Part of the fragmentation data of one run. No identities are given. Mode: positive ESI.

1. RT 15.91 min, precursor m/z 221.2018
peakList = [(109.1035,9),(113.1058,7),(123.1109,4),(125.1157,5),(135.1390,4),(136.1406,7),(137.1135,7),(147.1596,4),(161.1301,17),(162.0773,5),(163.0947,27),(165.1951,9),(175.1389,17),(177.1733,14),(193.1485,5),(203.1979,100),(204.1508,15)]

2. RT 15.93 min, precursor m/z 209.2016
peakList = [(109.1310,3),(113.0876,5),(121.1251,4),(125.1249,3),(135.1642,9),(139.0784,28),(149.0726,44),(151.1589,11),(152.1474,30),(153.1038,15),(163.0515,9),(167.1196,40),(173.1782,2),(177.0921,4),(181.1436,4),(182.1989,45),(191.0874,100),(192.1761,26)]

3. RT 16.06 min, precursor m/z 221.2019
peakList = [(109.1182,7),(111.1106,6),(125.1065,7),(149.0724,5),(161.1592,20),(162.0837,3),(165.1795,14),(175.2110,14),(179.0249,10),(185.1822,8),(193.1595,8),(203.1859,100),(204.0351,24)]

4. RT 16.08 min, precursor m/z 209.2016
peakList = [(110.0969,2),(111.0937,2),(113.0671,6),(123.1421,3),(124.1064,11),(133.1721,3),(135.1460,5),(139.1671,33),(149.0996,43),(151.1613,11),(152.1619,37),(163.2087,11),(165.0768,7),(166.1887,4),(167.0642,32),(182.2253,47),(182.9893,2),(191.0905,100)]

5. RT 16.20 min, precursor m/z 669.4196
peakList = [(110.9795,5),(132.0642,5),(152.9963,6),(271.8685,6),(357.3116,5),(387.0988,8),(443.1554,8),(469.0537,7),(499.2402,100),(500.2424,32),(523.2755,6),(555.3044,77),(556.3073,22),(611.3669,25)]

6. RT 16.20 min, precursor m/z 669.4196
peakList = [(309.2240,3),(483.1443,3),(519.5122,4),(539.3555,4),(567.3889,3),(571.6373,3),(595.5167,3),(606.3070,2),(609.4567,9),(610.7796,10),(611.4297,100),(612.4270,4),(613.4319,6),(623.7835,4),(637.6401,2),(651.3864,11),(660.6143,3),(661.5059,3)]

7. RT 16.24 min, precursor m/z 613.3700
peakList = [(443.1785,1),(444.1823,7),(445.1848,9),(499.2415,5),(500.2448,48),(501.2482,100),(556.3082,6),(557.3106,26),(613.3710,2)]

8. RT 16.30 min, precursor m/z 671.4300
peakList = [(431.2134,8),(483.4381,9),(485.3466,8),(487.2897,16),(503.0956,5),(521.1861,6),(541.3315,22),(559.3098,28),(565.2990,6),(597.2892,5),(611.2798,28),(612.4307,100),(613.2418,27),(615.3801,17),(627.2165,7),(637.6092,7),(653.5174,30),(663.0473,6)]

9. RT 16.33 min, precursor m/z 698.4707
peakList = [(454.2746,2),(469.3973,5),(611.3505,100),(612.6319,2),(613.3330,4),(621.4033,4),(636.4254,2),(638.4215,9),(639.6387,4),(640.8166,3),(654.3895,4),(655.2415,4),(662.4836,2),(663.5557,5),(666.8160,2),(679.9402,3),(680.6406,10),(681.6106,14)]

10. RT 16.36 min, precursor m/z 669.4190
peakList = [(209.2481,6),(266.9176,5),(353.1890,7),(365.3411,5),(443.3073,5),(463.3233,6),(483.2258,5),(493.3889,5),(571.5106,7),(579.4315,7),(584.0902,5),(587.2742,5),(609.2796,20),(611.4382,100),(613.4380,14),(625.1489,5),(651.5529,15),(660.5465,9)]

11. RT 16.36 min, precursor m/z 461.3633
peakList = [(85.1197,37),(99.0934,44),(113.1092,9),(141.1279,78),(149.0332,8),(155.1084,70),(167.1106,2),(287.2769,2),(289.1663,100),(300.9313,1),(303.1036,92),(307.1942,30),(321.2117,23),(401.1865,2),(443.3239,3),(444.3601,1),(452.9623,2)]

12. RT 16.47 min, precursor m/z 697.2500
peakList = [(311.3080,15),(509.3919,21),(547.2375,24),(567.3519,19),(609.2685,35),(611.9905,15),(621.5590,20),(623.4819,19),(636.6068,28),(637.4917,59),(638.4760,22),(639.3966,47),(653.3268,33),(661.1442,28),(662.4647,19),(678.6700,16),(679.4496,100),(680.5275,41)]

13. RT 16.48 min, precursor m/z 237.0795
peakList = [(104.1083,38),(105.1038,3),(123.0437,5),(139.1400,6),(149.1978,4),(153.1747,6),(159.1473,9),(172.1127,5),(175.2176,5),(177.1252,13),(179.0889,27),(191.1752,8),(195.2086,5),(201.2187,4),(209.0660,5),(219.1565,100),(220.1467,6)]

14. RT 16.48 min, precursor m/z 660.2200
peakList = [(163.0612,7),(164.0611,2),(165.0579,4),(225.0596,1),(237.0802,88),(238.0809,50),(239.0768,100),(240.0779,20),(241.0729,13),(282.0538,1),(283.0504,1),(311.0980,4),(312.0984,3),(313.0970,8),(314.0954,2),(315.0970,2),(357.0709,1)]

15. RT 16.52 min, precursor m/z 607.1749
peakList = [(147.0662,3),(149.0454,18),(163.0611,100),(181.0717,18),(207.0333,5),(221.0852,9),(225.0437,17),(237.0802,57),(241.0385,4),(281.0520,32),(297.0471,5),(299.0629,18),(311.0991,22),(341.0190,5),(355.0707,4),(359.0303,4),(385.1177,3),(495.2685,8)]

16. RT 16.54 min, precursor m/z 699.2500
peakList = [(311.2748,3),(397.2031,3),(441.2491,3),(511.2560,4),(569.3284,3),(598.7767,3),(623.3191,4),(625.2258,6),(639.4279,12),(640.4846,100),(641.3340,7),(653.4048,4),(654.6490,5),(663.1069,6),(667.4379,4),(680.9185,10),(681.5450,14),(682.4719,7)]

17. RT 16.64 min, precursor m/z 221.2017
peakList = [(111.1156,8),(123.1432,8),(135.0676,7),(136.1590,7),(147.1259,11),(161.1614,27),(162.1024,6),(163.1776,26),(165.1969,14),(175.1911,28),(179.1940,18),(203.1422,100),(204.1685,27)]

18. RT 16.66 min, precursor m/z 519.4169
peakList = [(195.2012,8),(327.2406,9),(331.1224,8),(369.2304,10),(387.3214,12),(415.3651,8),(431.1592,13),(433.4809,9),(436.9475,9),(443.2784,11),(445.3439,9),(459.0679,26),(461.3280,39),(483.3586,12),(487.3208,12),(493.3901,10),(501.3568,100),(502.3251,13)]

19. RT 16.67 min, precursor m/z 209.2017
peakList = [(113.1408,4),(121.1496,3),(135.1212,4),(137.1762,2),(149.0052,44),(151.0399,7),(152.1600,31),(153.1951,18),(163.1588,8),(166.1507,2),(167.0607,37),(167.8243,2),(177.1989,2),(191.0882,100),(192.2222,14),(206.2639,2)]

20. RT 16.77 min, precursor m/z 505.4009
peakList = [(123.1575,6),(325.2682,5),(371.0781,4),(401.2335,5),(411.1142,4),(417.2446,12),(421.3102,6),(431.2877,6),(445.2375,21),(447.3221,16),(449.2097,8),(461.3068,4),(470.3769,8),(473.2826,4),(487.3316,48),(488.3538,23),(497.1234,68),(505.3965,100)]

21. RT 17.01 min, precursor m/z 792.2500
peakList = [(184.0795,6),(281.1296,4),(355.0803,7),(371.1173,9),(373.2238,4),(429.1884,6),(431.0879,11),(445.2391,5),(446.1091,4),(447.0966,8),(503.0804,13),(504.1790,12),(505.1595,27),(521.1084,9),(732.7888,4),(741.2057,4),(743.0731,100),(757.3544,21)]

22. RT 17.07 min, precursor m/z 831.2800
peakList = [(146.9824,7),(184.0739,100),(185.0797,6),(198.8312,5),(222.0155,7),(456.0908,4),(461.1752,5),(590.7179,5),(605.3835,5),(647.4933,22),(658.8992,5)]

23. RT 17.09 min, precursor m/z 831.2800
peakList = [(184.1804,17),(614.0550,10),(646.7812,8),(647.6921,9),(673.5798,10),(681.3432,8),(688.6743,10),(689.5314,8),(701.5253,20),(745.8057,10),(757.4941,7),(770.7951,28),(771.6238,100),(772.6415,23),(773.6376,13),(794.9633,12),(812.8048,14),(813.8412,15)]

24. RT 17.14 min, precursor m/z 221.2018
peakList = [(81.0636,6),(109.1075,8),(123.0304,5),(136.0838,6),(147.1360,5),(149.1946,4),(161.0937,15),(162.0190,5),(163.1660,23),(179.0112,12),(193.0980,14),(203.1249,100),(204.0660,21)]

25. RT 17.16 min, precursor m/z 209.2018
peakList = [(83.0084,3),(111.1508,4),(119.0878,3),(121.1158,6),(124.1400,8),(133.1390,3),(139.1656,29),(149.0396,47),(151.1720,12),(152.1794,40),(153.1106,17),(163.1107,6),(166.1869,6),(167.0987,48),(168.0677,3),(181.2141,4),(191.0811,100),(192.2045,24)]

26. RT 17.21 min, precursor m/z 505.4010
peakList = [(123.0945,3),(371.2519,4),(385.2775,5),(403.2585,4),(417.3254,8),(419.4940,4),(443.2571,4),(445.2698,14),(446.1570,4),(447.3774,19),(463.3011,5),(469.3611,6),(471.4763,4),(473.3318,4),(487.3618,46),(488.2876,39),(496.9730,58),(505.4060,100)]

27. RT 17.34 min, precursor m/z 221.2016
peakList = [(113.1215,10),(119.0437,4),(133.1255,5),(139.0885,7),(149.0823,7),(161.1876,21),(163.1133,10),(165.0644,16),(179.1828,19),(185.1141,4),(203.1424,100),(204.2279,9)]

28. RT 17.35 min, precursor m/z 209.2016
peakList = [(113.0626,5),(123.1506,2),(124.1128,15),(125.1041,3),(133.1667,2),(139.1085,26),(149.0601,43),(151.1024,10),(152.1366,32),(163.1215,9),(165.0971,2),(166.2126,7),(167.1957,36),(177.1637,3),(182.2093,61),(189.9148,2),(191.0948,100),(192.2296,28)]

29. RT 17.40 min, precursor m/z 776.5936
peakList = [(184.1255,17),(257.2238,17),(388.3106,16),(392.2648,30),(448.3542,100),(523.2838,16),(591.4183,15),(614.6035,19),(676.8524,18),(716.4975,42),(717.5656,36),(718.4999,39),(740.6586,24),(741.3582,23),(756.6608,14),(758.8141,28),(759.6614,68),(768.0427,20)]

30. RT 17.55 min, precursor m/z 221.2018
peakList = [(111.1019,6),(113.1180,7),(147.1161,7),(150.1982,7),(161.1180,16),(161.9875,4),(163.1714,13),(165.1719,10),(175.1838,27),(177.1622,17),(179.1798,14),(193.2185,13),(203.2427,100),(204.1694,22)]

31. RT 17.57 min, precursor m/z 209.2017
peakList = [(111.1366,3),(121.0485,3),(123.1630,3),(124.1027,11),(135.1530,5),(139.0895,24),(149.0164,44),(151.0872,7),(152.1662,31),(153.1806,15),(163.0896,8),(167.0737,40),(168.0673,5),(177.2213,2),(181.2196,3),(182.1695,49),(191.0770,100),(192.1414,24)]

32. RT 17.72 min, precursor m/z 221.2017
peakList = [(111.1219,5),(121.0969,5),(125.1582,6),(136.1507,4),(149.1599,10),(159.2087,4),(161.1958,27),(162.0474,7),(163.2090,14),(164.1343,7),(165.1400,21),(177.1609,10),(179.1463,13),(193.2213,17),(203.2309,100),(204.1655,10)]

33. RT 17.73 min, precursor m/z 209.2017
peakList = [(83.0767,3),(99.0360,2),(111.1419,4),(120.9825,3),(125.1016,4),(135.1539,6),(139.0997,26),(145.1450,2),(149.0229,42),(151.1856,13),(153.1228,9),(163.1955,6),(167.2050,31),(168.1494,3),(181.1892,3),(191.1053,100),(192.2120,27),(206.1009,2)]

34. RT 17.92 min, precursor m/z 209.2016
peakList = [(100.1301,19),(109.1281,4),(113.0374,4),(121.1615,4),(124.0597,11),(125.1662,4),(135.1651,4),(139.1842,24),(149.0283,43),(151.0027,9),(152.1776,49),(153.1928,20),(163.1758,10),(166.1718,10),(167.0599,39),(173.1279,6),(182.1927,58),(191.1232,100)]

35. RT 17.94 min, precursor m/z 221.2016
peakList = [(111.1317,11),(123.0908,9),(125.0471,9),(133.1272,6),(135.1286,6),(147.1473,10),(161.1130,19),(161.8029,7),(163.1792,13),(165.1451,11),(179.0797,22),(203.2029,100),(204.1267,24)]

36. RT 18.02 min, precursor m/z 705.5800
peakList = [(125.0002,2),(184.0740,100),(185.0775,26),(186.0782,11)]

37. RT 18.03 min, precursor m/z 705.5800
peakList = [(184.0686,100),(185.0708,28),(186.0520,10),(686.6704,4),(687.6242,11)]

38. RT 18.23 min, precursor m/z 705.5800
peakList = [(124.9999,2),(184.0739,100),(185.0775,27),(186.0782,11)]

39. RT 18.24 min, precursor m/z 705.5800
peakList = [(184.0228,100),(185.0264,33),(186.0342,15),(531.4700,1),(575.4861,1),(617.4955,1),(645.4050,3),(647.4988,2),(673.5338,2),(687.5081,22),(688.3619,3),(696.1436,1)]

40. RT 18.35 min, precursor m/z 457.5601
peakList = [(120.9889,100),(122.1647,2),(253.2248,1),(298.7582,1),(303.0765,2),(325.1785,1),(373.2104,1),(397.1915,2),(398.3726,1),(399.2608,2),(439.2644,4),(440.3501,1)]

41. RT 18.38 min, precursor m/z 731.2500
peakList = [(184.1092,48),(185.0326,8),(237.0597,9),(238.0835,4),(311.1173,1),(681.3119,21),(682.2184,100),(712.6596,6),(713.6257,1)]

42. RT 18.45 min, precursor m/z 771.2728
peakList = [(124.9170,6),(150.8874,5),(162.9562,100),(184.0737,61),(231.7547,5),(232.8461,5),(294.3557,5),(340.7620,5),(366.0742,5),(465.7822,5),(470.7227,5),(549.4836,9),(550.4958,10),(615.3379,6),(658.2032,6),(678.4380,6),(711.4326,26),(712.4362,12)]

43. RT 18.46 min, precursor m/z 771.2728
peakList = [(184.0948,3),(587.4807,2),(588.5084,1),(608.7062,1),(647.4642,2),(711.4543,100),(712.4461,50),(753.3172,2)]

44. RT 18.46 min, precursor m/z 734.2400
peakList = [(184.0193,100),(185.0441,19),(186.0927,2),(237.0508,4),(238.1319,2),(239.0611,5),(240.1533,1),(313.0147,1),(683.2098,2),(684.3962,15),(685.1979,100)]

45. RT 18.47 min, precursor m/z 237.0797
peakList = [(73.0864,5),(104.0893,39),(105.1430,7),(141.0015,8),(150.9596,4),(166.9337,5),(171.1311,5),(175.1509,4),(178.1646,4),(179.1841,11),(191.1834,6),(193.0800,6),(195.1848,15),(219.1888,100)]

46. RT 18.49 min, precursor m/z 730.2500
peakList = [(184.0918,19),(185.0579,1),(237.0890,11),(311.1029,2),(445.1093,1),(679.9435,2),(681.2221,100),(711.6201,2)]

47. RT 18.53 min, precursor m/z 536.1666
peakList = [(147.0662,15),(149.0454,51),(167.0559,5),(207.0325,2),(221.0851,13),(223.0645,10),(225.0438,4),(239.0958,3),(281.0521,100),(299.0627,65),(326.9668,13),(341.0189,15),(344.9775,19),(355.0723,2),(359.0298,10),(399.0047,1),(415.0381,44),(503.1114,2)]

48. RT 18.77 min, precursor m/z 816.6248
peakList = [(184.0604,7),(478.3871,20),(502.2855,47),(504.3413,7),(631.6354,41),(633.6431,9),(675.5080,54),(688.8176,5),(703.9085,5),(756.6636,10),(757.6572,22),(758.5626,100),(780.5956,19),(781.5577,28),(784.7722,6),(797.6580,15),(798.7778,13),(799.7216,54)]

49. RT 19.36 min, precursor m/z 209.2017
peakList = [(100.1154,13),(121.1054,5),(123.1331,3),(124.0842,14),(135.1552,4),(139.1664,33),(148.9716,53),(151.1588,6),(153.1774,17),(163.1034,6),(166.1870,6),(167.1072,37),(177.2222,4),(181.1222,7),(182.1971,85),(191.0338,100),(192.1809,25)]

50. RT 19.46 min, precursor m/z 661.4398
peakList = [(437.1899,2),(493.2523,23),(549.3151,82),(605.3781,100),(661.4404,47)]

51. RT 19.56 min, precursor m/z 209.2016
peakList = [(135.1486,5),(139.1368,37),(140.1318,3),(149.0801,53),(150.1876,4),(151.1835,9),(163.1824,10),(166.1769,9),(167.2014,44),(168.1718,4),(177.1960,7),(182.2289,62),(191.1311,100),(192.2036,30)]

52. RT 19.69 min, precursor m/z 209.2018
peakList = [(113.0269,5),(138.1510,5),(139.1403,31),(149.0507,43),(151.1219,13),(152.1648,39),(153.1959,18),(163.1716,8),(166.1216,9),(167.0784,37),(168.1074,3),(177.1574,4),(181.2188,5),(191.1657,100),(192.1752,25)]

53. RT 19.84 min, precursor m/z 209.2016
peakList = [(100.1346,21),(113.1005,6),(135.0828,6),(139.1068,34),(149.0260,43),(151.1694,10),(153.1903,12),(163.1613,7),(167.1062,53),(167.9997,3),(181.0838,9),(182.1955,65),(190.1311,4),(191.1322,100)]

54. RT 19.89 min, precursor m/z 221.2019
peakList = [(109.0975,8),(113.1166,5),(125.1265,7),(136.0764,5),(147.1676,7),(161.1302,18),(162.1749,6),(163.1797,10),(164.1958,5),(165.1066,9),(175.1879,27),(179.1204,16),(193.2040,22),(203.1457,100),(204.1158,22)]

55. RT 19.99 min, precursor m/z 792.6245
peakList = [(104.1071,27),(124.9997,3),(146.9832,1),(180.9736,1),(184.0739,100),(258.1118,1),(262.2538,10),(264.2716,1),(478.3300,9),(479.3368,2),(651.5391,2),(767.1815,1),(774.5795,6)]

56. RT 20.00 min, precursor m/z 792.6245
peakList = [(184.0655,19),(262.2672,5),(478.3362,17),(479.3849,3),(612.6884,13),(626.0740,2),(630.7542,5),(651.5259,31),(664.2299,14),(733.5636,6),(734.6267,28),(749.4919,2),(756.6426,5),(762.7226,3),(772.6173,2),(774.6042,100),(775.4787,3),(783.9382,2)]

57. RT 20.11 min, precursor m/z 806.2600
peakList = [(163.0612,3),(207.0692,1),(223.0649,2),(237.0801,100),(238.0808,26),(239.0766,29),(311.0991,5),(312.1009,3),(313.0968,3)]

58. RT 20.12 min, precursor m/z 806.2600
peakList = [(237.0824,11),(238.1522,3),(239.0678,3),(311.1179,1),(535.2354,1),(756.3626,13),(757.2360,100),(776.2538,2)]

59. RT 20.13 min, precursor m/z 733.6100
peakList = [(184.0930,100),(185.0816,25),(186.1205,8),(714.7513,7),(715.6655,11)]

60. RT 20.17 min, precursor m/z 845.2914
peakList = [(478.3282,30),(479.3911,20),(504.3981,73),(505.4855,25),(506.5474,19),(546.6973,12),(562.3345,14),(578.4560,7),(588.4026,12),(589.4395,11),(689.4977,8),(760.6526,43),(774.6577,82),(782.6748,6),(784.7832,100),(785.6363,33),(786.6733,11),(815.3066,11)]

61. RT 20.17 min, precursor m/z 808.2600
peakList = [(146.9817,8),(163.0612,4),(184.0724,7),(223.0632,3),(224.8749,2),(237.0801,100),(238.0808,43),(239.0766,65),(240.0776,13),(241.0724,7),(264.2689,10),(265.2704,4),(311.0978,5),(312.1009,4),(313.0967,5),(357.0706,2),(603.5362,2),(625.5214,4)]

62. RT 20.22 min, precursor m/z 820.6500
peakList = [(184.0457,31),(478.6747,1),(479.4083,1),(504.5044,4),(610.5194,1),(637.5954,1),(749.7229,1),(761.7106,12),(762.6936,37),(767.2595,1),(782.6687,100),(783.7164,25),(798.7855,2),(802.6436,2),(803.7357,2)]

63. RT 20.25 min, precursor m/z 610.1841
peakList = [(147.0662,4),(149.0454,15),(167.0559,2),(221.0852,33),(225.0435,2),(239.0959,9),(267.0000,11),(281.0523,21),(285.0108,22),(299.0628,13),(326.9669,3),(341.0196,1),(344.9778,4),(355.0711,100),(400.9859,16),(415.0383,11),(418.9966,4),(489.0577,2)]

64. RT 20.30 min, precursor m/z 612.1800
peakList = [(149.0455,23),(221.0852,39),(222.0856,10),(223.0813,14),(239.0960,11),(267.0002,14),(281.0522,19),(283.0494,15),(285.0105,24),(286.0107,10),(287.0079,20),(299.0626,14),(301.0603,11),(355.0712,64),(356.0720,38),(357.0690,100),(402.9841,23),(417.0362,13)]

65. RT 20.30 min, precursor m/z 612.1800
peakList = [(221.0537,5),(222.0823,1),(223.1189,2),(267.0739,1),(281.1127,4),(282.0385,2),(283.1017,4),(355.0800,56),(356.0909,35),(357.0656,100),(371.0491,3),(372.1699,2),(373.0913,5),(417.0605,1),(491.0859,1),(579.0917,9),(594.6583,2),(595.2692,7)]

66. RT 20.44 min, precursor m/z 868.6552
peakList = [(146.9820,76),(169.9096,21),(224.7757,20),(297.9819,22),(368.3929,20),(397.6584,24),(504.3482,100),(506.3604,31),(526.3305,77),(600.5054,71),(603.5323,37),(625.5260,55),(673.5433,21),(719.9200,22),(724.5034,43),(783.5620,40),(808.5833,36)]

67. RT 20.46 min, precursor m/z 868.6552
peakList = [(311.2738,2),(504.4421,12),(506.4108,3),(526.4092,9),(584.4675,2),(586.4762,3),(783.7175,39),(808.6813,37),(809.6653,12),(810.7667,100),(825.0516,2),(832.7374,5),(833.6678,2),(849.0179,4),(849.7271,3),(850.7053,4),(851.5824,7),(868.6531,92)]

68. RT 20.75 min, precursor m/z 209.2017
peakList = [(109.1385,3),(113.1015,4),(121.1144,5),(137.0054,4),(139.1286,36),(149.1120,45),(151.1880,6),(152.2008,59),(163.1128,10),(165.1123,4),(166.1714,11),(167.1462,38),(168.0751,4),(173.0760,5),(181.2107,4),(182.1927,84),(191.1029,100)]

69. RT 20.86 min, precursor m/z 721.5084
peakList = [(184.1282,8),(198.1608,13),(283.2352,7),(581.6880,6),(591.2375,9),(597.4708,7),(607.4984,14),(619.3956,6),(633.3735,9),(636.6921,8),(661.3871,26),(662.4403,6),(663.4559,100),(664.3799,10),(702.5205,6),(703.4706,21),(704.5725,21),(705.4525,60)]

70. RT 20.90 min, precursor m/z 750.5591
peakList = [(102.9456,1),(125.0000,2),(145.0562,1),(146.9816,3),(178.2114,1),(184.0738,100),(185.0774,20),(186.0784,7),(206.1291,1),(258.0396,1),(384.1098,1),(464.9080,1),(551.3294,2),(607.4044,2),(626.5031,1),(650.8583,1)]

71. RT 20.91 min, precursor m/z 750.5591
peakList = [(184.0552,100),(185.1167,18),(186.1668,7),(390.2812,2),(496.4822,6),(520.4404,2),(607.4847,3),(609.5554,6),(625.6771,19),(626.6343,30),(663.4861,37),(664.7347,2),(692.4059,3),(694.4407,2),(707.7347,2),(731.6680,3),(732.4549,5),(733.6567,4)]

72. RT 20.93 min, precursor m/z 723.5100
peakList = [(177.1757,2),(479.0169,2),(577.5415,3),(598.8201,4),(599.5035,24),(603.4846,2),(607.6767,2),(608.3912,2),(625.2780,2),(661.3502,2),(663.4489,64),(664.5603,100),(667.1389,2),(694.0684,2),(705.4913,23),(706.5604,20),(713.8818,2),(723.5160,58)]

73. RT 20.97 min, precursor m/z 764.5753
peakList = [(102.1278,100),(184.0735,5),(262.2549,1),(263.2568,1),(387.2911,2),(495.2572,1)]

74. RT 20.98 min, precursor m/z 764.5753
peakList = [(184.1773,22),(185.1912,10),(186.1215,10),(378.3547,45),(387.4118,14),(404.3164,21),(582.7695,12),(583.6645,36),(584.4876,16),(601.5804,14),(623.6381,13),(663.4548,100),(706.4588,10),(728.7947,13),(732.5897,9),(745.5699,11),(746.6504,39),(747.5078,17)]

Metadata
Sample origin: Homo sapiens
MS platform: LTQ Velos ETD
Study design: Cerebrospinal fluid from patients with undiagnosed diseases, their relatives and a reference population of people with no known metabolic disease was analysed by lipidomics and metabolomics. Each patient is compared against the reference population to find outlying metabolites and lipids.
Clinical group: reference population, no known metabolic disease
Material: cerebrospinal fluid
Method: LC-MS/MS lipidomics, positive mode
Project: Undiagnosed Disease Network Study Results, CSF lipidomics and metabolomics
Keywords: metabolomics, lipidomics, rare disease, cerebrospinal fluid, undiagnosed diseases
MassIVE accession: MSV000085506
